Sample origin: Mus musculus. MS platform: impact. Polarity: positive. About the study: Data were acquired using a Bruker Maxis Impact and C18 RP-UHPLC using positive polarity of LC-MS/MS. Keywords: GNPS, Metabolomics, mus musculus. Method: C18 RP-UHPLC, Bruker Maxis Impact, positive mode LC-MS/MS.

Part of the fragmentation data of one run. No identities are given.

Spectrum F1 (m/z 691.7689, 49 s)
121.0285 12
126.0531 10
138.0539 7
144.0640 4
151.0377 4
166.0501 4
167.0324 20
168.0640 5
179.0351 9
182.0469 5
184.0605 4
186.0757 12
196.0620 7
197.0449 18
201.1223 7
204.0856 25
214.0719 9
215.0541 5
217.0829 4
219.1325 19
220.1347 4
232.0819 8
256.0814 12
274.0921 100
275.0949 15
292.1014 25
293.1039 5
300.1203 9
318.1297 6
366.1382 8
381.1754 4
399.1867 8
417.2004 8
435.2086 25
436.2117 5
495.1774 8

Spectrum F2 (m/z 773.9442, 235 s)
126.0212 17
208.0646 3
319.2435 4
337.2528 18
338.2563 5
355.2635 12
356.2662 3
462.2679 51
463.2695 14
464.2689 4
476.2480 3
480.2778 100
481.2814 30
482.2816 8
498.2878 6

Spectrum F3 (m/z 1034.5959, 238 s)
126.0214 8
337.2527 6
355.2632 6
462.2677 30
463.2708 9
480.2781 100
481.2812 31
482.2796 9
498.2887 12
499.2913 4
516.2996 3

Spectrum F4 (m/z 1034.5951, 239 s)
126.0214 9
337.2530 6
355.2638 6
462.2678 32
463.2712 10
480.2785 100
481.2814 32
482.2796 9
498.2892 15
499.2924 4
1031.5914 3

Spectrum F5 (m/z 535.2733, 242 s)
126.0217 27
148.0035 100
159.1157 9
161.1318 4
199.1476 8
208.0638 23
213.1655 6
227.1438 12
254.1997 4
335.2368 27
336.2415 14
337.2547 14
338.2558 5
353.2459 9
355.2615 7
395.2566 6
410.2661 4
411.2513 16
413.2641 5
460.2509 28
461.2544 16
462.2672 34
463.2685 7
478.2617 23
479.2649 14
480.2723 7
482.2331 8
484.2473 10
485.2520 7
500.2392 15
501.2390 6
502.2587 13
516.2110 5
518.2515 38
519.2568 10
520.2662 13

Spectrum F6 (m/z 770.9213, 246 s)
126.0211 10
199.1462 3
227.1441 5
253.1571 3
307.2429 5
317.2256 9
335.2380 53
336.2408 14
352.1596 6
353.2477 38
354.2495 11
371.2567 7
372.2625 3
378.1747 3
460.2509 48
461.2563 16
462.2617 11
478.2634 87
479.2650 28
480.2701 8
496.2730 100
497.2751 35
498.2763 9
514.2839 43
515.2907 12
516.2811 4
536.2619 5

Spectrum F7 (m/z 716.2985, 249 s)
120.0796 1
159.0896 1
229.1564 1
233.1628 2
261.1586 1
376.1861 1
462.2658 1
536.2361 4
537.2396 1
538.2415 1
538.2794 1
554.2468 20
555.2496 6
556.2446 2
572.2580 1
573.2651 1
574.2489 1
716.2986 100

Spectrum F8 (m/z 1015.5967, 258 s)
337.2531 16
338.2552 4
462.2674 100
463.2709 28
464.2750 10
480.2779 54
481.2814 17
482.2825 6
498.2888 25
499.2917 8
516.2988 7

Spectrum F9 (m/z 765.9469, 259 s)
126.0226 4
208.0642 3
227.1421 4
319.2427 6
337.2528 27
338.2568 7
462.2675 100
463.2693 28
464.2753 14
465.2823 3
480.2776 33
481.2799 9
482.2812 3
498.2888 12
499.2900 3

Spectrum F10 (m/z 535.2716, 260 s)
126.0222 15
147.1170 5
148.0035 58
159.1164 5
185.1313 3
199.1469 6
208.0632 8
209.1326 5
213.1624 4
227.1433 13
227.1783 4
241.1939 3
319.2422 13
337.2533 44
338.2583 11
355.2625 3
359.2332 5
368.1931 4
377.2463 6
395.2554 17
413.2674 23
414.2735 4
462.2672 100
463.2708 30
464.2662 8
480.2774 16
481.2807 6
484.2477 33
485.2538 8
500.2123 27
501.2151 8
502.2597 18
503.2602 4
518.2239 21
519.2252 5
520.2716 14

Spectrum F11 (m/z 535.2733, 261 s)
126.0220 15
148.0034 73
159.1174 6
199.1481 7
208.0641 9
209.1317 7
211.1481 4
213.1647 5
227.1412 10
227.1802 6
229.1587 3
241.1974 4
319.2415 17
337.2530 51
338.2558 11
352.1602 3
359.2339 6
377.2479 5
395.2568 18
413.2666 25
414.2744 4
462.2672 100
463.2708 27
464.2660 8
480.2758 15
481.2784 3
484.2496 39
485.2541 7
500.2136 26
501.2187 6
502.2587 23
503.2661 4
518.2252 19
519.2269 9
520.2673 15
521.2718 4

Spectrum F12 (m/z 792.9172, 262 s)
126.0215 5
227.1419 4
227.1780 3
319.2420 5
337.2519 29
338.2578 9
462.2666 100
463.2718 34
464.2694 6
480.2786 28
481.2812 9
482.2804 3
498.2924 7
500.2155 35
501.2188 12
502.2219 3
518.2302 12
519.2291 3
520.2680 3
536.2290 4
538.2804 6
554.2452 16
555.2554 4
560.2667 4

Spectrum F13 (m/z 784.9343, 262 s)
148.0039 5
199.1466 4
227.1434 3
319.2435 6
337.2527 25
338.2574 7
352.1539 4
395.2570 6
413.2681 12
462.2672 100
463.2698 29
464.2664 9
480.2781 23
481.2833 8
484.2498 12
498.2877 9
499.2971 3
502.2589 15
503.2610 4
520.2697 26
521.2759 6
522.2751 4
538.2797 61
539.2851 27
540.2842 8

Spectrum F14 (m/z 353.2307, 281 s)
143.0822 6
351.1880 10
353.2310 100

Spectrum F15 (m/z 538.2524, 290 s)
150.0565 4
159.1175 3
198.1170 3
199.1464 3
255.2112 4
329.2470 4
351.1856 3
502.2308 6
520.2407 16
521.2498 10
522.2457 3
535.3203 4
536.2347 73
536.3210 4
538.2511 100

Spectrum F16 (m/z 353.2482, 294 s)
119.0866 15
143.0852 100
145.1004 75
155.0851 18
157.1006 72
169.1018 38
170.1084 30
171.1166 44
183.1166 56
184.1241 17
185.1316 56
196.1240 33
197.1316 40
199.1479 37
209.1338 59
210.1384 21
211.1456 22
223.1474 15
225.1643 68
227.1415 53
235.1480 63
236.1518 15
237.1642 15
243.1381 37
245.1533 71
253.1598 51
261.1642 19
271.1698 47
285.1844 36
297.1846 58
298.1897 14
307.2426 15
311.2013 18
317.2263 48
335.2381 36
353.2491 56

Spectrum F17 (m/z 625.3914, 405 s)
477.9907 5
540.0057 12
558.0151 4
622.0291 100
623.0327 25
625.3892 5

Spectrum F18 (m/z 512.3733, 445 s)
112.0282 16
121.0331 5
131.0015 8
149.0120 13
167.0214 8
193.1168 14
223.0493 20
230.1355 55
231.1402 3
237.2222 6
239.1405 6
293.1781 12
311.1899 69
311.2584 9
312.1941 12
329.2005 59
330.2037 11
348.2424 100
348.7451 49
349.2439 12
367.2162 10
385.2273 11

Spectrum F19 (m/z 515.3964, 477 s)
95.0870 4
112.0277 21
121.0318 7
131.0011 8
149.0119 12
167.0223 8
212.1360 6
223.0484 21
231.1436 59
232.1491 4
240.1496 13
295.1949 6
313.2044 19
313.2742 5
314.2090 3
331.2167 49
332.2186 10
349.2265 5
350.2590 100
350.7602 49
351.2608 12
352.2584 3
359.2604 4
387.2433 31
388.2453 7
405.2527 17

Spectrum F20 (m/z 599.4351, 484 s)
319.1941 17
320.1969 5
337.2057 100
338.2087 23
355.2175 16
356.2178 5

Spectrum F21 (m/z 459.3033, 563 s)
147.1184 4
235.0514 61
236.0577 10
291.1153 98
292.1190 13
347.1783 100
348.1815 18
403.2472 5

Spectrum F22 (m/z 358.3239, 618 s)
161.0945 7
203.1437 16
205.1587 8
219.1747 100
220.1778 13
273.2186 9
343.3016 17

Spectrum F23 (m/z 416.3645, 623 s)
122.0761 4
123.0807 4
150.0674 17
151.0749 100
152.0803 16
153.0850 3
164.0798 3
177.0913 6
191.1068 26
192.1088 4
416.3642 24

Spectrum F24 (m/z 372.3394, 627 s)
175.1081 3
217.1586 24
218.1572 4
233.1899 100
234.1939 14

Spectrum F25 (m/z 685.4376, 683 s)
685.4346 100
